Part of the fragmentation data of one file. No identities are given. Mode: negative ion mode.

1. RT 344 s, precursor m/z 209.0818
135.082 3
191.072 1
209.082 100

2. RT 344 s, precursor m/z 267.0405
57.035 4
59.014 17
87.009 3
161.134 3
182.057 4
185.118 19
187.077 5
205.124 6
207.103 4
209.082 100
223.134 6
226.994 6
247.001 6
267.041 64

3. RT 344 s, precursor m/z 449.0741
59.014 10
78.959 4
113.025 3
126.125 3
152.996 10
168.132 4
202.987 4
209.083 13
217.003 26
285.067 3
353.115 3
367.071 100
406.870 3
435.838 4

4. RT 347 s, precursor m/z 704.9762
51.950 2
52.039 2
58.043 3
59.014 4
116.972 4
141.017 9
165.026 2
176.989 2
294.962 100
334.978 3
376.965 37
458.968 35
540.969 15
629.042 2

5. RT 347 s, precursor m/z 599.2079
59.014 3
141.017 3
176.989 3
217.003 4
270.917 9
283.263 2
294.963 5
352.873 3
352.918 5
434.925 3
456.913 3
517.205 100
599.207 10

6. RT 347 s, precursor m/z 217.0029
59.014 100
174.993 51
217.003 99

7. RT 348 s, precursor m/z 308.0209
61.988 4
79.958 3
87.009 4
146.061 6
226.018 100

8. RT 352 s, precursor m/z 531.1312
86.957 10
141.017 11
188.853 9
202.988 14
202.999 11
257.080 10
305.134 9
345.066 11
387.075 65
399.216 9
437.855 9
463.146 11
505.153 62
531.132 100

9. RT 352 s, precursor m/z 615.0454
59.014 5
143.903 3
217.003 21
237.270 2
257.080 4
306.983 21
374.992 15
425.060 30
451.040 100
532.900 4
532.984 6
533.042 14

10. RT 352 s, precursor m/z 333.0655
186.993 17
189.008 48
303.055 3
305.071 16
307.087 100
333.066 77

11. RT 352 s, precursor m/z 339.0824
181.054 4
189.092 3
229.085 3
231.100 55
257.080 100

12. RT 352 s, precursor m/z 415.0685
186.993 2
189.008 14
305.071 5
307.086 52
333.066 100
415.070 4

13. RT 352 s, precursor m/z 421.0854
92.928 2
181.055 3
231.100 27
257.080 100
339.083 16

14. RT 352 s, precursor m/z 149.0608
105.071 9
149.061 100

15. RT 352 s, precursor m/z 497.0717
189.009 3
305.070 2
307.087 30
333.066 100
415.070 30

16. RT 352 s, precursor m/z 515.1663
152.996 4
217.003 2
231.100 33
257.080 100
293.051 3
308.928 5
350.937 9
351.009 5
368.949 5
433.012 5
433.236 3
515.166 31

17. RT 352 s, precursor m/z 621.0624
59.014 7
92.928 4
141.017 6
176.989 4
217.003 89
257.079 4
267.072 6
293.051 67
333.065 4
349.075 19
374.992 81
375.054 100
457.057 84
539.060 30

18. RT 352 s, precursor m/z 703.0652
59.014 12
92.877 6
111.122 5
141.017 14
217.003 59
257.080 8
293.051 44
333.065 6
349.074 17
374.992 81
375.054 100
457.057 68
539.060 52
621.129 6

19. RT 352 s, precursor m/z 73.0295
73.030 100

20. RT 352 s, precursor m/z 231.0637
59.014 11
73.030 3
149.061 100
151.040 4
182.988 3
191.108 5
210.982 8
231.064 8

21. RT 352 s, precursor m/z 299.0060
59.014 20
150.989 10
174.993 14
208.976 3
217.003 99
266.964 7
281.016 4
282.995 100

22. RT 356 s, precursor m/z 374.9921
59.014 14
174.993 11
217.003 100
374.993 11

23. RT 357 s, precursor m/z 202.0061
59.014 68
60.017 10
61.988 4
79.957 5
116.929 9
120.054 100
122.069 6
141.937 5
158.037 5
159.894 39
160.892 6
186.064 7
200.081 4
202.006 66

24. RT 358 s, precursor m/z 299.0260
59.014 8
96.960 1
150.989 5
174.993 5
208.976 2
217.003 37
266.964 3
281.016 1
282.995 40
299.027 100

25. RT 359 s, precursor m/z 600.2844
66.699 4
96.960 26
600.285 100

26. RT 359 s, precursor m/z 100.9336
57.035 1
73.030 1
100.934 100

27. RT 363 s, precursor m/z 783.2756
57.904 18
59.014 50
61.988 20
78.959 98
116.972 64
118.970 25
141.017 59
456.150 21
466.806 18
507.611 33
536.918 23
783.274 100

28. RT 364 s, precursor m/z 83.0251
68.002 1
83.025 100

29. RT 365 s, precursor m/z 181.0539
96.960 52
181.054 100

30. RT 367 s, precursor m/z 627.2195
59.014 6
92.928 4
141.017 5
217.003 95
275.117 4
299.006 31
305.091 24
307.106 11
319.106 17
321.122 50
381.008 10
462.930 5
609.209 7
627.219 100

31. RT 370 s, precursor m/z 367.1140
60.949 4
96.960 6
120.996 14
121.029 6
149.061 58
151.004 8
179.072 4
202.988 8
202.999 10
203.032 5
217.003 4
285.111 100
287.056 11
367.113 16

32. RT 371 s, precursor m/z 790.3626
59.014 7
67.928 4
116.972 9
118.863 4
141.017 9
143.035 4
155.071 5
185.148 4
217.003 10
288.998 5
299.004 6
351.086 4
478.878 4
790.362 100

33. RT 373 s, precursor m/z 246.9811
89.024 18
92.928 5
130.993 76
168.989 4
176.998 4
180.989 25
184.977 3
186.992 8
198.999 4
203.069 16
205.003 13
206.988 10
226.994 13
246.981 100

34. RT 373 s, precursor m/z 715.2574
59.014 7
78.959 34
116.973 7
140.012 13
141.017 38
223.020 8
305.023 12
347.071 5
365.080 4
387.027 6
427.086 6
653.753 9
684.728 5
715.257 100

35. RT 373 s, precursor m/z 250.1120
59.014 5
63.927 4
154.165 4
156.859 4
163.014 4
168.028 5
207.967 5
224.135 4
250.113 100

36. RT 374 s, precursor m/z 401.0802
59.014 19
141.017 15
154.941 61
161.011 11
176.988 14
194.982 8
236.944 38
236.971 10
236.993 26
237.111 24
318.948 11
319.000 15
343.122 92
401.081 100

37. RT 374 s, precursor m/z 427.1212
59.014 4
141.017 5
180.981 8
181.054 10
262.984 4
263.057 3
345.119 100
427.122 15

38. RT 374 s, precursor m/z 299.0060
59.014 20
150.989 8
174.993 12
208.976 3
217.003 100
266.964 6
281.016 3
282.995 76

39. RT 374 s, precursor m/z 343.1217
343.122 100

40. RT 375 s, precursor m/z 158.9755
100.934 100
115.921 8
158.976 7

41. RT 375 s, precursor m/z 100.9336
57.035 1
73.030 1
100.934 100

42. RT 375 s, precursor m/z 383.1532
96.960 18
383.154 100

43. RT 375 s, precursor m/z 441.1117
96.960 13
194.929 4
194.940 6
194.956 12
201.024 3
217.003 7
258.932 4
276.928 3
276.943 12
276.963 5
358.893 7
358.992 7
383.154 100
441.112 43

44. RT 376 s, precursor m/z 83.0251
68.002 1
83.025 100

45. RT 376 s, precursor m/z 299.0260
59.014 8
150.989 4
174.993 6
208.977 1
217.003 45
266.964 3
281.016 2
282.995 37
299.026 100

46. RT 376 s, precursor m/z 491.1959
59.014 6
89.938 3
106.059 4
111.051 4
152.996 13
177.056 4
188.219 4
211.181 4
214.939 4
245.011 4
333.207 18
491.196 100

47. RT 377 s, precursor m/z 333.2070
333.207 100

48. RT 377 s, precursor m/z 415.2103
333.207 100
357.062 4
415.211 55

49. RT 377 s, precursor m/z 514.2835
59.014 2
61.988 3
65.910 2
119.087 2
143.992 4
192.958 2
308.927 3
334.976 2
350.938 5
368.950 2
514.284 100

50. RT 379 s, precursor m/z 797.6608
59.014 2
61.988 3
116.973 3
126.905 100
141.017 5
168.042 2
221.903 8
460.854 3
475.866 15
561.742 14
574.750 6
603.776 4
797.657 3

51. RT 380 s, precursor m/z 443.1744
68.013 1
96.960 26
113.025 2
141.017 2
157.086 1
196.936 4
196.956 3
278.940 2
278.985 4
337.929 1
385.169 2
443.175 100

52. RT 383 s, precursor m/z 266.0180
59.014 3
61.988 6
78.959 10
79.957 57
96.960 2
123.009 11
181.054 48
202.965 2
219.030 8
226.039 23
230.997 15
266.018 100

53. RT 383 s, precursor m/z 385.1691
96.960 4
98.956 1
220.996 1
385.170 100

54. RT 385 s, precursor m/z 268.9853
59.014 3
79.957 6
80.965 4
182.988 6
186.956 4
189.056 65
209.003 4
220.984 5
228.990 7
241.030 100
242.038 19
248.979 9
248.997 11
268.985 50

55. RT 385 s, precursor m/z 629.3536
69.929 4
75.009 1
136.974 4
141.017 2
176.988 6
218.976 11
258.991 2
300.979 20
351.034 1
382.983 15
383.985 1
464.985 3
585.233 1
629.353 100

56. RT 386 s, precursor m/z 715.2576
59.014 9
78.959 66
108.891 7
116.973 10
122.002 9
140.012 27
141.017 81
253.217 10
284.054 9
305.023 16
387.186 11
405.063 9
684.725 8
715.258 100

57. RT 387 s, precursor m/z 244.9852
59.014 5
79.958 9
81.953 7
163.040 7
163.077 29
165.056 36
180.989 100
201.092 13
204.991 22
205.008 7
216.990 9
224.998 20
225.015 7
244.986 28

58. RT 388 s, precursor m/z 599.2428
87.009 12
89.935 8
92.928 9
152.996 17
176.988 12
270.918 13
283.264 20
290.088 30
299.107 9
352.877 8
352.921 8
434.925 12
456.914 11
599.245 100

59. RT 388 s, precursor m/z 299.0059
59.014 21
174.993 12
217.003 100
282.995 8

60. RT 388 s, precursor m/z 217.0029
59.014 100
174.993 52
217.003 92
